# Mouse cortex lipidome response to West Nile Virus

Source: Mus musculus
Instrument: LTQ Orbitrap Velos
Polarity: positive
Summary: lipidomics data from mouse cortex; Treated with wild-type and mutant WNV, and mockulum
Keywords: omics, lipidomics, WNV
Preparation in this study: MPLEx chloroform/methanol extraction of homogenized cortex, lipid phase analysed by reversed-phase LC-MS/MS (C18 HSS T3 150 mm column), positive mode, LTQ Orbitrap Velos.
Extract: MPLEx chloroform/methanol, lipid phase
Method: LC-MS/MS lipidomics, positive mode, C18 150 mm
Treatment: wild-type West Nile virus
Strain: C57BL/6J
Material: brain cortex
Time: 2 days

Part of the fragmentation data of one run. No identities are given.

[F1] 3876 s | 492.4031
|Ion m/z|rel. int.|
|-----|-----|
|107.0471|33|
|123.1319|57|
|135.1267|31|
|163.1270|58|
|247.2529|70|
|297.8016|28|
|385.3144|24|
|421.4016|39|
|432.8782|87|
|443.2076|58|
|447.5296|69|
|474.8080|54|
|475.5210|100|

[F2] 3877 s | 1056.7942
|Ion m/z|rel. int.|
|-----|-----|
|429.2876|3|
|430.2900|4|
|649.5570|24|
|651.5834|100|
|1038.9174|7|

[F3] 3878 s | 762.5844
|Ion m/z|rel. int.|
|-----|-----|
|183.9822|74|
|185.0714|6|
|185.9799|3|
|369.2667|3|
|370.3963|4|
|371.3120|4|
|392.2536|16|
|393.2565|22|
|394.3051|11|
|577.5977|7|
|621.6194|100|
|744.6361|10|

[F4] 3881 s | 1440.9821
|Ion m/z|rel. int.|
|-----|-----|
|485.5429|19|
|690.6060|39|
|692.4564|13|
|716.2770|27|
|746.3831|20|
|788.6255|31|
|789.4589|38|
|790.3962|9|
|792.5181|11|
|800.5613|24|
|802.5931|41|
|805.3810|17|
|813.3176|37|
|814.8518|35|
|831.3259|8|
|851.5485|56|
|852.4768|17|
|865.7186|19|
|919.2266|15|
|956.2281|14|
|1001.7672|56|
|1008.3164|19|
|1045.1851|11|
|1122.2346|10|
|1134.2798|22|
|1255.7513|42|
|1300.0648|66|
|1314.3197|38|
|1362.0242|34|
|1364.9567|34|
|1398.2791|79|
|1404.9358|45|
|1422.3053|8|
|1423.2347|100|

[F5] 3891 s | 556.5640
|Ion m/z|rel. int.|
|-----|-----|
|134.9413|3|
|171.1152|8|
|173.1718|7|
|175.2277|4|
|184.1483|4|
|193.1615|4|
|199.1778|33|
|205.1629|7|
|207.0287|3|
|240.1863|3|
|283.3148|48|
|321.2665|5|
|336.2398|6|
|339.3179|7|
|371.2700|3|
|381.2540|6|
|395.4593|78|
|409.4575|35|
|410.3336|5|
|430.5104|8|
|447.3343|11|
|448.6790|14|
|458.4697|5|
|480.4370|7|
|483.5078|4|
|493.5525|22|
|496.2134|7|
|498.4602|9|
|511.5352|14|
|514.1791|7|
|515.5315|7|
|519.4967|5|
|520.6736|11|
|537.8067|6|
|538.5565|42|
|539.5573|100|

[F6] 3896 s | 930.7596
|Ion m/z|rel. int.|
|-----|-----|
|415.2780|8|
|438.3457|10|
|634.7192|8|
|865.7762|7|
|875.5840|22|
|894.6520|7|
|913.1040|100|
|914.1469|23|

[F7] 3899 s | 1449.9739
|Ion m/z|rel. int.|
|-----|-----|
|574.5416|27|
|575.7693|14|
|576.7086|10|
|583.2833|14|
|594.3654|18|
|598.7334|14|
|601.6108|11|
|602.5531|15|
|603.3437|26|
|625.5648|10|
|732.3730|12|
|738.6490|11|
|799.7301|15|
|815.4617|13|
|833.6777|17|
|840.4183|10|
|847.4039|41|
|848.5176|45|
|849.6079|100|
|850.5206|89|
|851.6519|54|
|852.3951|33|
|871.4294|10|
|873.5598|59|
|874.6282|57|
|875.4641|52|
|876.4283|60|
|877.4918|91|
|901.6219|12|
|902.5272|21|
|903.5492|16|
|1110.9623|10|
|1287.9927|18|
|1352.0781|13|
|1395.3370|15|
|1406.9158|13|

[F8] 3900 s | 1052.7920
|Ion m/z|rel. int.|
|-----|-----|
|337.2705|6|
|366.2398|20|
|384.1075|45|
|396.2120|8|
|400.1060|10|
|401.0833|15|
|402.2869|12|
|412.3916|10|
|417.1468|100|
|418.4362|12|
|430.4265|29|
|444.1787|16|
|470.1888|13|
|527.3295|64|
|608.3146|7|
|642.8583|12|
|673.6925|15|
|691.8580|7|
|748.7839|17|
|767.8586|35|
|768.6737|14|
|772.1329|9|
|788.8652|17|
|846.4418|15|
|936.0908|13|
|964.9686|23|
|991.9297|7|
|992.9768|33|
|994.6371|9|
|996.7394|18|
|1007.1322|7|
|1015.9047|16|
|1034.9996|77|
|1035.7318|26|

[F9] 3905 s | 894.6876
|Ion m/z|rel. int.|
|-----|-----|
|598.7894|2|
|621.5891|4|
|711.7125|15|
|712.7891|3|
|835.6660|100|
|836.6559|5|
|876.1560|3|

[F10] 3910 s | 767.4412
|Ion m/z|rel. int.|
|-----|-----|
|163.0045|12|
|349.0122|18|
|446.3269|10|
|475.4514|11|
|523.3230|11|
|526.9073|14|
|539.6110|9|
|586.6320|15|
|587.6125|100|
|588.6575|23|
|589.5675|32|
|600.7105|4|
|604.5420|5|
|605.6907|99|
|626.6030|17|
|627.7227|8|
|644.3158|6|
|655.3673|4|
|669.7340|31|
|695.6469|28|
|709.1370|10|
|712.5619|8|
|721.5568|8|
|748.9971|10|
|749.8303|48|
|751.6633|15|

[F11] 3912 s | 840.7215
|Ion m/z|rel. int.|
|-----|-----|
|183.9429|7|
|207.9345|9|
|269.2068|3|
|283.2188|8|
|341.3428|3|
|367.3897|9|
|383.3825|3|
|395.3928|13|
|409.4983|5|
|420.4305|3|
|437.2827|3|
|455.3838|5|
|469.4244|7|
|535.7437|3|
|553.4933|12|
|558.5319|5|
|567.5160|5|
|581.5897|19|
|623.7020|3|
|633.6526|10|
|655.5731|100|
|656.3348|3|
|659.7428|3|
|660.8070|11|
|663.6904|2|
|665.5681|4|
|678.7948|16|
|699.6348|4|
|742.6078|5|
|777.7271|45|
|781.4747|9|
|793.7501|9|
|795.8188|12|
|822.2590|13|
|822.8655|26|
|840.7313|45|

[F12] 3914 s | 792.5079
|Ion m/z|rel. int.|
|-----|-----|
|264.1954|8|
|418.4526|5|
|435.4046|3|
|436.4115|10|
|607.6091|2|
|612.6338|24|
|614.6672|4|
|630.6924|7|
|651.5302|100|
|774.6665|5|
|775.5220|4|

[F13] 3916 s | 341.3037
|Ion m/z|rel. int.|
|-----|-----|
|123.1190|9|
|137.0669|4|
|149.0282|1|
|151.1055|3|
|153.1736|1|
|159.1704|1|
|165.1544|2|
|167.1938|2|
|193.1638|3|
|201.2414|1|
|207.2540|1|
|215.1119|2|
|247.2518|1|
|249.2363|5|
|265.2767|2|
|267.2308|22|
|268.1020|1|
|281.1922|1|
|285.1898|41|
|285.9120|1|
|323.3224|2|
|324.8658|2|
|341.3000|100|

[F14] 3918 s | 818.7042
|Ion m/z|rel. int.|
|-----|-----|
|367.1300|53|
|395.0811|55|
|410.3669|99|
|424.1299|25|
|563.7858|44|
|566.4635|45|
|606.6836|67|
|622.4343|52|
|638.6459|56|
|645.8044|91|
|677.8386|100|
|694.6862|71|
|721.5526|45|
|781.8787|40|
|800.6388|76|

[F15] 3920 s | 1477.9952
|Ion m/z|rel. int.|
|-----|-----|
|371.1549|19|
|546.4962|13|
|574.6772|22|
|575.7780|12|
|601.6412|18|
|602.6123|16|
|626.0090|13|
|683.8636|25|
|752.5515|21|
|808.5060|12|
|826.5341|12|
|842.7050|16|
|844.4379|19|
|850.9481|27|
|851.5884|61|
|853.4658|42|
|857.6956|14|
|873.3950|34|
|874.5537|66|
|876.3694|100|
|877.4951|69|
|878.7139|32|
|880.8646|14|
|900.5852|22|
|901.4780|13|
|902.5408|18|
|903.4352|16|
|929.9167|34|
|1063.7103|14|
|1069.1866|13|
|1172.9755|13|
|1213.6373|13|
|1227.0773|26|
|1419.9805|14|
|1459.2986|13|
|1461.8094|13|

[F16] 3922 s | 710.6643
|Ion m/z|rel. int.|
|-----|-----|
|168.8822|3|
|176.1105|3|
|255.2072|16|
|260.2223|2|
|264.1955|23|
|283.3071|5|
|353.3199|3|
|390.4205|4|
|395.4409|6|
|423.1908|3|
|437.3600|5|
|451.6601|3|
|465.5083|19|
|493.6997|11|
|521.5515|18|
|525.5070|4|
|530.5980|32|
|532.7762|11|
|535.6035|4|
|548.5621|8|
|576.3741|3|
|608.0187|5|
|609.3839|6|
|612.4255|6|
|617.7751|5|
|639.7275|6|
|648.3464|3|
|664.5013|14|
|665.5065|100|
|666.3549|4|
|669.6532|4|
|675.8412|4|
|676.4515|3|
|692.0273|7|
|693.6119|32|
|694.6271|4|

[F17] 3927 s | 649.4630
|Ion m/z|rel. int.|
|-----|-----|
|339.3651|6|
|347.2466|4|
|348.2029|7|
|363.3022|7|
|385.2794|4|
|386.2745|10|
|387.2628|8|
|441.3605|27|
|442.3450|100|
|443.3342|95|
|537.3634|3|
|592.4944|14|
|593.4840|55|

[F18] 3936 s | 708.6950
|Ion m/z|rel. int.|
|-----|-----|
|127.0785|2|
|323.7654|2|
|397.8134|2|
|439.1998|5|
|458.0257|2|
|495.2643|65|
|551.3276|100|
|607.3892|72|
|663.4524|17|

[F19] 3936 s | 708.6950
|Ion m/z|rel. int.|
|-----|-----|
|239.2004|26|
|306.2840|37|
|396.1590|17|
|425.1701|22|
|508.7810|7|
|521.6683|13|
|528.4985|29|
|653.3910|12|
|663.6337|75|
|664.5437|42|
|680.2831|36|
|690.8574|100|
|706.7938|13|

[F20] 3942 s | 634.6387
|Ion m/z|rel. int.|
|-----|-----|
|95.0854|2|
|252.2681|8|
|253.2715|13|
|254.2752|4|
|264.2682|73|
|265.2715|100|
|266.2747|36|
|268.2997|11|
|282.2786|14|
|283.2822|21|
|284.2851|8|
|369.3917|3|
|370.3944|2|
|616.6334|7|
|634.6451|4|

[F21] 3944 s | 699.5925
|Ion m/z|rel. int.|
|-----|-----|
|269.2421|5|
|357.2513|47|
|375.2677|16|
|385.2845|3|
|429.2855|100|
|681.5320|50|
|682.3575|2|

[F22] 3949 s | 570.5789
|Ion m/z|rel. int.|
|-----|-----|
|199.0810|35|
|213.1740|18|
|297.2897|5|
|312.3000|4|
|371.2533|2|
|395.3407|44|
|395.9960|3|
|409.3946|100|
|423.4311|41|
|444.4178|3|
|507.4608|4|
|525.4518|25|
|538.6131|2|
|552.6323|11|
|553.4910|66|

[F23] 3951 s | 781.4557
|Ion m/z|rel. int.|
|-----|-----|
|305.3012|3|
|339.9484|18|
|389.4055|47|
|390.1535|3|
|392.8890|3|
|407.3702|100|
|507.5566|2|
|639.2246|2|
|762.7371|3|
|764.3154|42|

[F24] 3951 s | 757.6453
|Ion m/z|rel. int.|
|-----|-----|
|183.9627|100|
|253.1342|32|
|289.1296|14|
|294.2303|32|
|308.1866|29|
|392.3901|54|
|419.2788|12|
|504.2632|8|
|505.4055|21|
|506.3499|23|
|520.5376|39|
|531.5474|32|
|574.4487|19|
|663.7332|4|
|670.4115|12|
|694.4894|9|
|697.2966|20|
|698.6221|40|
|699.6260|96|
|700.8787|14|
|727.7626|27|
|729.9609|23|
|740.7753|80|

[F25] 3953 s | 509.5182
|Ion m/z|rel. int.|
|-----|-----|
|417.4158|2|
|419.5147|3|
|435.4452|16|
|437.4605|3|
|453.4408|3|
|454.4398|24|
|455.4629|100|

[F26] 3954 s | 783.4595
|Ion m/z|rel. int.|
|-----|-----|
|184.1363|12|
|185.0784|10|
|235.2521|2|
|293.2056|2|
|305.3505|4|
|321.2735|4|
|323.2534|2|
|334.2530|2|
|340.0688|10|
|341.0450|7|
|342.0734|18|
|389.4432|54|
|391.4783|30|
|407.4467|84|
|408.4185|55|
|409.4593|100|
|410.2587|4|
|527.7090|3|
|605.4460|3|
|724.6709|16|
|765.4160|19|
|766.4122|93|

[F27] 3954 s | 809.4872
|Ion m/z|rel. int.|
|-----|-----|
|184.0743|57|
|185.1695|30|
|291.0812|21|
|515.3358|25|
|614.7016|27|
|624.6964|51|
|627.4471|29|
|628.7761|15|
|629.7963|33|
|631.8326|23|
|655.7003|42|
|711.6207|10|
|713.3273|31|
|729.6141|20|
|750.5991|100|
|766.7284|25|
|783.1345|39|
|791.4856|23|

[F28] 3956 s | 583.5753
|Ion m/z|rel. int.|
|-----|-----|
|143.1295|27|
|216.1055|8|
|285.1998|14|
|439.7010|23|
|527.3833|32|
|565.5140|100|
|566.5604|27|
|575.1040|57|

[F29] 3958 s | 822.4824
|Ion m/z|rel. int.|
|-----|-----|
|264.2600|14|
|386.9546|17|
|498.3877|28|
|537.5177|14|
|554.5326|42|
|564.5139|27|
|642.7920|100|
|723.5269|75|
|761.6874|78|
|768.2137|19|
|779.6543|62|
|804.6949|25|

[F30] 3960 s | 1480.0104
|Ion m/z|rel. int.|
|-----|-----|
|496.5136|23|
|536.2629|9|
|602.7936|47|
|603.4149|12|
|604.2050|9|
|627.5824|10|
|629.3003|21|
|849.4845|18|
|850.4958|13|
|851.4564|16|
|852.4690|10|
|853.4398|9|
|856.7173|11|
|860.0660|19|
|873.4927|20|
|874.5875|26|
|875.5277|58|
|876.6244|100|
|877.5951|87|
|878.5931|63|
|879.5500|28|
|880.6006|13|
|883.7478|9|
|901.5625|13|
|902.7360|27|
|903.4199|37|
|980.7059|14|
|1112.3822|11|
|1178.9517|9|
|1199.8566|13|
|1223.6688|11|
|1317.2598|11|
|1357.3033|16|
|1406.4797|9|
|1417.3080|10|
|1461.4005|30|

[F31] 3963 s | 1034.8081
|Ion m/z|rel. int.|
|-----|-----|
|341.3026|6|
|372.1649|3|
|410.5042|3|
|430.3812|8|
|431.3629|6|
|473.4262|3|
|480.3087|3|
|627.5663|100|
|693.5460|2|
|724.6572|3|
|937.8829|3|
|974.0365|3|
|1016.1128|11|
|1017.2454|6|
|1018.1437|3|

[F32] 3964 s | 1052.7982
|Ion m/z|rel. int.|
|-----|-----|
|235.1435|7|
|304.3529|21|
|341.3240|3|
|377.4478|12|
|398.3571|9|
|402.3092|22|
|414.2809|12|
|416.3672|3|
|417.0321|11|
|425.0728|6|
|448.4591|26|
|470.5142|18|
|473.3290|28|
|474.3667|8|
|526.4620|55|
|544.3705|16|
|552.3712|10|
|605.9449|4|
|626.7711|17|
|663.5617|6|
|696.5876|22|
|748.6810|48|
|765.7545|7|
|766.7083|100|
|794.8655|18|
|869.6816|21|
|878.5753|15|
|965.1959|10|
|978.2373|13|
|990.0024|22|
|991.2079|21|
|993.8129|88|
|1007.0443|15|
|1008.9010|4|
|1014.6008|9|
|1035.0636|81|

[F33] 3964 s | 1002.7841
|Ion m/z|rel. int.|
|-----|-----|
|424.5209|23|
|451.1322|10|
|466.4753|14|
|699.6771|30|
|746.6260|24|
|764.7258|9|
|843.9598|30|
|858.8247|45|
|931.9061|100|
|942.1440|29|
|944.8137|8|
|956.8086|21|
|983.9923|33|
|984.9253|85|

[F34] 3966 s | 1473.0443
|Ion m/z|rel. int.|
|-----|-----|
|131.9440|5|
|132.0869|5|
|179.9505|5|
|256.9578|10|
|274.9689|100|
|334.9413|5|
|339.7718|4|
|371.8597|5|
|380.2872|5|
|499.4990|6|
|575.5010|6|
|576.5051|8|
|601.5171|10|
|624.5082|6|
|633.7391|5|
|646.0944|5|
|742.2874|5|
|868.6879|6|
|917.5734|5|
|1185.1284|5|
|1222.6844|6|
|1234.6885|6|
|1245.7426|6|
|1270.0839|5|
|1297.4076|5|
|1298.0765|15|
|1403.2031|4|

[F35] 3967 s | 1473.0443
|Ion m/z|rel. int.|
|-----|-----|
|575.6934|21|
|576.6273|13|
|597.6268|14|
|598.6902|14|
|599.6655|16|
|601.5837|13|
|602.5723|16|
|623.4644|23|
|624.6757|11|
|625.7246|8|
|823.6621|9|
|824.7489|17|
|847.5093|29|
|849.5293|71|
|850.4418|32|
|851.6874|19|
|852.5162|14|
|854.4581|12|
|871.5132|88|
|872.4027|40|
|873.3809|30|
|874.5034|55|
|875.6018|39|
|876.4918|40|
|879.4592|10|
|880.5363|10|
|895.5200|12|
|896.8693|18|
|897.6200|70|
|898.5037|100|
|899.8019|23|
|900.7582|13|
|923.5361|18|
|924.5160|8|
|1147.0581|8|
|1454.7311|12|

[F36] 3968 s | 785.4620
|Ion m/z|rel. int.|
|-----|-----|
|184.0629|43|
|237.2731|3|
|238.1720|4|
|289.0376|3|
|341.0941|3|
|343.1811|12|
|392.6559|4|
|393.2836|4|
|407.8271|26|
|415.7444|5|
|422.1902|8|
|424.3770|3|
|429.2185|2|
|479.7355|7|
|519.5542|5|
|533.5821|14|
|535.8630|8|
|536.4631|6|
|543.6272|3|
|578.6454|2|
|602.6506|14|
|605.6689|16|
|619.5566|4|
|622.7109|3|
|623.7311|7|
|680.8905|3|
|702.8301|8|
|722.7775|12|
|725.6949|15|
|726.5077|100|
|727.1226|12|
|739.6877|8|
|767.7849|90|
|768.6836|41|
|769.4427|15|
|777.2560|6|

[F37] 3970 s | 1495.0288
|Ion m/z|rel. int.|
|-----|-----|
|511.0630|15|
|549.5035|33|
|576.6548|14|
|597.6559|17|
|598.5983|30|
|608.5944|14|
|734.7118|10|
|779.5079|9|
|801.5089|8|
|827.3407|9|
|846.7307|32|
|849.3844|16|
|853.6801|11|
|859.6163|28|
|867.8599|13|
|869.5592|16|
|871.4261|100|
|872.5203|29|
|874.8228|11|
|875.4564|49|
|876.5148|14|
|877.3960|14|
|881.7537|14|
|886.6896|13|
|897.7034|57|
|898.4983|91|
|899.3247|13|
|901.7528|20|
|902.4399|14|
|917.4626|11|
|919.5308|29|
|1110.8059|23|
|1189.7610|15|
|1450.1931|9|
|1452.7433|9|
|1478.0645|8|

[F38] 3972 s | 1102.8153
|Ion m/z|rel. int.|
|-----|-----|
|448.5190|9|
|452.2762|24|
|468.4696|18|
|476.4014|28|
|490.6740|14|
|507.3903|14|
|519.4755|9|
|550.3959|23|
|568.3483|14|
|718.5912|9|
|792.5763|5|
|793.6411|20|
|908.4124|15|
|919.7944|21|
|933.8772|30|
|972.1351|23|
|1015.2153|23|
|1043.6688|48|
|1046.7262|100|
|1054.4998|4|
|1059.0947|14|
|1085.0181|81|

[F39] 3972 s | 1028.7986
|Ion m/z|rel. int.|
|-----|-----|
|387.4287|8|
|522.5248|23|
|635.5624|25|
|644.7787|19|
|655.1813|7|
|703.6259|6|
|743.6937|8|
|755.6373|4|
|852.8077|12|
|877.4908|38|
|878.4011|100|
|953.9169|25|
|968.8357|48|
|971.7018|64|
|972.6497|91|
|973.4764|47|
|987.6799|21|
|998.9114|53|
|1000.0457|27|
|1010.7640|64|
|1011.7832|32|

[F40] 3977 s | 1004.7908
|Ion m/z|rel. int.|
|-----|-----|
|219.2096|14|
|357.0948|40|
|445.9863|30|
|465.2420|18|
|536.0017|28|
|551.6532|15|
|552.5212|48|
|564.6051|61|
|575.2982|39|
|624.5157|37|
|672.5598|42|
|722.2035|23|
|723.7865|35|
|729.3735|24|
|876.8427|19|
|891.5631|51|
|921.3171|47|
|925.4482|24|
|931.6194|24|
|933.8448|13|
|946.3004|49|
|962.9342|16|
|968.8444|100|
|986.8759|80|
|987.5072|67|
